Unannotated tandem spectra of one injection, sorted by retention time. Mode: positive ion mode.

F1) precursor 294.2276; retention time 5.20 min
M/Z	55.055	57.071	69.034	69.070	74.097	81.070	83.050	83.086	93.070	95.086	105.070	107.086	108.081	112.076	165.978	166.986	167.994	179.993	207.101	207.989	222.176	233.967	250.000	250.033	251.978	276.015	276.160	277.216
intensity	2	6	3	2	69	4	3	2	2	3	2	2	2	3	24	3	6	4	3	33	2	18	2	2	100	12	2	3

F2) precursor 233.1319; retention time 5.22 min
M/Z	72.045	106.033	160.079	188.074
intensity	100	1	50	46

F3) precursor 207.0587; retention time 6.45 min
M/Z	72.045	134.006	152.016	162.000	166.032	166.986	180.011	207.059
intensity	20	2	1	2	3	1	100	70

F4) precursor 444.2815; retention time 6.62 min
M/Z	57.071	60.992	62.990	71.086	74.097	74.990	77.006	88.022	93.001	103.021	105.037	121.032	139.042	147.059	165.058	217.162	221.115	223.044	233.157	241.055	251.167	259.067	261.188	277.184	303.334	353.180	371.192	371.250
intensity	20	3	5	16	96	4	20	3	18	15	28	77	91	10	17	5	8	2	4	7	13	14	3	4	3	4	100	4

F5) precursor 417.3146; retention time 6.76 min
M/Z	57.071	74.097	75.100	94.066	138.037	166.032	183.069	298.125	326.121	344.225
intensity	8	72	1	2	16	5	1	2	4	100

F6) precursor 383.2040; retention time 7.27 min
M/Z	57.071	65.087	72.046	74.097	109.101	112.076	157.101	216.145	226.129	234.155	235.103	244.115	244.139	258.154	262.150	267.155	275.198	281.136	303.335	383.204
intensity	5	1	1	39	3	1	1	19	4	42	2	2	100	2	45	7	2	2	2	30

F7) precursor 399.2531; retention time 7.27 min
M/Z	56.966	65.027	70.981	74.097	84.960	102.971	120.981	202.111	216.127	217.888	242.106	260.117	274.134	278.127	283.133
intensity	3	1	3	4	63	7	1	1	1	1	11	100	1	27	6

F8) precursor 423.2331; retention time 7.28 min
M/Z	57.070	71.022	116.966	139.982	157.993	172.008	182.029	200.040	210.025	210.060	214.055	222.083	228.035	228.071	256.103	266.088	282.082	283.101	284.097	298.112	307.114	339.176	365.229	395.238	423.233
intensity	1	1	2	2	6	3	1	43	2	2	9	3	3	3	3	2	1	1	100	2	4	1	1	3	13

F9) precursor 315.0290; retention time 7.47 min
M/Z	92.983	123.014	135.014	136.021	149.029	150.001	150.024	151.033	162.024	162.037	163.032	165.004	167.994	175.032	177.048	189.048	190.020	190.056	191.064	195.005	208.030	216.805	221.020	235.053	236.061	267.026	269.023	315.029
intensity	8	2	2	4	13	9	3	5	9	28	5	11	6	31	3	100	14	13	9	8	3	2	59	5	2	76	8	34

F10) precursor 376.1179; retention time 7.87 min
M/Z	57.071	73.029	89.940	90.948	100.112	117.935	133.966	135.946	143.987	151.977	162.969	171.138	173.998	177.991	192.008	196.003	204.006	222.018	236.034	245.035	250.013
intensity	7	1	1	1	3	1	1	2	2	2	1	15	3	1	8	3	4	100	2	3	11

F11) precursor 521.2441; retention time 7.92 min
M/Z	56.965	70.981	84.960	98.097	102.971	158.049	170.048	188.059	196.028	220.124	303.101	321.112	344.128
intensity	3	3	10	1	1	1	1	4	2	2	100	48	6

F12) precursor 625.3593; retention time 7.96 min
M/Z	74.097	95.048	111.042	114.001	139.073	150.116	155.067	167.104	183.099	199.095	211.130	227.126	255.155	271.153	273.773	299.183	303.328	304.096	305.141	343.209	348.157	349.163	392.184	393.142	393.192	625.360
intensity	8	7	20	5	22	6	11	14	19	7	14	6	15	9	5	47	7	5	14	54	17	46	15	6	45	100

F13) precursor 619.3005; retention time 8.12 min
M/Z	56.966	98.976	100.991	119.002	137.012	163.028	175.028	181.039	213.080	215.096	219.091	231.090	233.106	237.101	247.121	249.101	251.116	257.106	259.121	275.116	277.131	303.148	329.127	347.138	365.148	370.154	493.196	619.297
intensity	14	8	16	29	13	40	6	18	6	5	23	36	34	19	8	14	10	5	11	8	9	32	20	100	11	10	12	10

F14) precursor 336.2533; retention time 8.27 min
M/Z	57.070	71.050	72.045	74.097	95.050	107.049	107.086	109.065	123.081	145.101	147.080	151.112	159.117	163.111	167.993	168.138	187.112	192.138	205.123	208.169	228.044	238.180	250.179	259.031	291.195	303.023	318.242	336.251
intensity	3	2	5	8	9	2	2	17	12	5	2	4	3	4	3	2	2	2	5	4	2	8	7	2	3	2	2	100

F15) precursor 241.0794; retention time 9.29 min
M/Z	106.066	134.060	225.048	226.056	241.079
intensity	4	13	5	11	100

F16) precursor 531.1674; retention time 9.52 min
M/Z	74.097	76.022	147.080	150.037	185.997	210.001	218.006	233.111	288.178	289.180	295.032	297.048	313.043	315.059	329.075	338.074	531.168
intensity	4	1	1	13	2	5	2	2	1	2	3	100	2	73	2	12	7

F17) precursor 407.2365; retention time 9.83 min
M/Z	57.071	72.045	233.063	278.121	362.178
intensity	2	56	15	35	100

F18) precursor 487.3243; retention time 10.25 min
M/Z	57.071	74.097	319.136	429.319	487.324
intensity	1	12	1	17	100

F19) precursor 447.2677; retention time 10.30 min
M/Z	57.071	72.045	112.076	233.063	278.121	362.178
intensity	2	41	2	11	31	100

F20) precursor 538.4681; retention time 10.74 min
M/Z	57.071	74.097	89.060	137.096	163.075	167.994	181.086	217.174	234.976
intensity	11	100	1	1	7	12	10	2	7

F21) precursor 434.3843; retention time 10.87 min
M/Z	57.071	71.086	74.097	83.086	165.978	166.986	167.994	171.139	185.153	199.966	217.008	217.035	261.923	279.897	279.932	303.340
intensity	12	2	100	1	8	3	3	2	1	21	3	3	2	1	53	2

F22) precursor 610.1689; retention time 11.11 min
M/Z	57.071	74.097	76.022	89.060	136.022	177.048	177.091	178.056	179.064	180.011	211.037	233.154	237.131	312.105	342.061	368.168	387.119	400.140	443.181
intensity	6	47	14	1	2	3	3	2	23	9	1	100	11	13	5	54	2	4	2

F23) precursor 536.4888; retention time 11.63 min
M/Z	57.071	71.086	74.097	75.100	85.102	166.087	284.332	299.063	303.324
intensity	12	3	100	3	2	1	5	2	3

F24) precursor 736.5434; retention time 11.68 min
M/Z	57.071	74.097	217.012	217.037	327.079	383.140	439.203	495.266	551.329	607.391	663.449
intensity	13	100	1	3	2	4	7	11	4	3	1

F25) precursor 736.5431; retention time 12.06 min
M/Z	57.071	74.097	217.945	327.079	383.142	439.202	495.265	551.329	607.393
intensity	13	100	3	2	5	6	10	6	4

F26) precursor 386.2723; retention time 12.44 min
M/Z	57.070	74.097	218.948	218.999
intensity	16	100	2	11

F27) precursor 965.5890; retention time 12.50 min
M/Z	74.097	105.028	216.995	340.174	402.120	420.130	493.218
intensity	26	1	2	2	14	100	1

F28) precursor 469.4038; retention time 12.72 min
M/Z	57.071	74.097	78.936	85.102	98.862	217.987	218.012	303.332	429.125
intensity	11	100	3	3	3	11	6	5	3

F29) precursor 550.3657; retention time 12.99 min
M/Z	57.071	74.097	89.060	291.077	303.312	347.141	403.202
intensity	13	100	3	6	7	7	20

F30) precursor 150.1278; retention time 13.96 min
M/Z	51.941	67.936	68.943	83.930	85.946	102.948	103.956	105.963	113.964	117.935	118.943	119.951	122.019	122.097	126.972	128.019	128.951	128.964	131.951	131.974	132.102	140.951	141.960	142.967	144.983	146.030	146.974	150.128
intensity	10	100	9	2	9	2	4	6	2	2	7	4	3	9	31	3	10	3	7	1	3	71	4	3	26	2	17	93

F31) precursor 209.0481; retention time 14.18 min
M/Z	57.071	69.070	91.058	111.067	121.101	167.055	191.107	192.981	194.996	203.938	207.032	209.047
intensity	25	17	13	42	12	20	21	13	20	14	22	100

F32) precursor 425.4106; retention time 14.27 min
M/Z	57.071	69.947	74.097	303.334
intensity	15	4	100	4

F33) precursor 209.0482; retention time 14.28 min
M/Z	55.055	56.965	57.070	67.055	68.050	69.070	71.941	73.047	79.055	81.070	82.066	83.086	91.058	93.070	95.013	95.020	95.086	107.086	111.067	117.960	121.101	167.055	191.107	193.018	194.997	203.939	207.033	209.048
intensity	10	8	28	11	10	26	12	13	13	23	8	10	15	15	9	8	25	12	15	15	16	11	27	10	15	11	22	100

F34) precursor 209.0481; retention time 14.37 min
M/Z	57.071	67.055	69.070	73.047	91.058	110.891	111.066	149.889	167.056	191.106	192.983	203.939	207.033	209.047
intensity	16	10	8	14	10	8	14	8	17	24	9	18	17	100

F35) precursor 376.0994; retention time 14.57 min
M/Z	80.032	127.010	190.963	268.984	269.014	271.030	285.009
intensity	5	6	7	12	100	34	42

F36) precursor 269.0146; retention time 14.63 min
M/Z	55.233	63.845	85.651	183.706	222.511	224.217
intensity	39	46	53	48	100	41

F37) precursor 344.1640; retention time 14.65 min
M/Z	73.047	91.058	146.115	221.084	238.101	239.068	239.095	303.330	316.112
intensity	31	48	3	12	3	5	100	3	3

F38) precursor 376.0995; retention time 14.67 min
M/Z	76.807	90.137	93.517	94.504	157.230	220.496	220.517	269.015	271.030	285.010
intensity	5	6	5	6	6	9	10	100	29	44

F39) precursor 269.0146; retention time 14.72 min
M/Z	73.047	91.058	148.055
intensity	63	100	49

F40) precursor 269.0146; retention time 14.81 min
M/Z	73.047	91.058	254.961	267.000
intensity	74	100	55	69

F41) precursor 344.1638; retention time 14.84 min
M/Z	73.047	91.058	221.085	239.095
intensity	26	51	14	100

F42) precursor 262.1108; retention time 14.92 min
M/Z	68.982	73.047	91.058	221.085	223.064	223.258	239.095
intensity	2	36	65	9	3	3	100

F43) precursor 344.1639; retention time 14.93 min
M/Z	73.047	91.058	221.084	239.095	327.077
intensity	28	39	16	100	3

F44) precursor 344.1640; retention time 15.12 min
M/Z	73.048	91.058	221.084	221.155	239.067	239.095	284.033	286.011	317.278	326.370
intensity	24	44	11	7	6	100	3	3	3	3

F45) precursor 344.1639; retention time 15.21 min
M/Z	73.047	91.058	95.871	147.908	221.084	224.162	239.095	254.735	286.011
intensity	24	35	3	3	12	5	100	3	3

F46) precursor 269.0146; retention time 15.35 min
M/Z	73.047	91.058	93.055	254.961	259.213	266.997
intensity	61	90	44	100	44	57

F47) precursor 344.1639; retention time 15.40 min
M/Z	65.033	73.048	91.058	221.062	221.085	221.135	239.068	239.095	239.122
intensity	3	23	37	3	12	4	6	100	6

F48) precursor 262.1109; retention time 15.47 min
M/Z	73.047	91.058	221.084	239.095
intensity	30	63	9	100

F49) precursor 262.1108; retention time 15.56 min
M/Z	66.062	73.047	91.058	139.821	221.085	224.157	239.095
intensity	2	40	60	3	9	3	100

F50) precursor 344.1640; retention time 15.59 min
M/Z	73.047	91.058	221.084	239.095	303.305	303.340
intensity	28	48	13	100	3	3

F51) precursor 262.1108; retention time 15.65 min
M/Z	73.047	79.965	91.058	221.083	223.064	239.071	239.095
intensity	32	2	55	13	2	2	100

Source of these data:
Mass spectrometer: Q Exactive HF
Preparation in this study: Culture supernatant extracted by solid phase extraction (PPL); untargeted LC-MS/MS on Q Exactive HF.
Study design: Exo-metabolomics of culture supernatant from iron oxidizing bacteria, compared with medium blanks. Supernatants were solid phase extracted and analysed by untargeted LC-MS/MS.
Run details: material: culture supernatant; extract: solid phase extraction (PPL)
Title: Iron Oxidizing Bacteria Exo-Metabolomics
Accession: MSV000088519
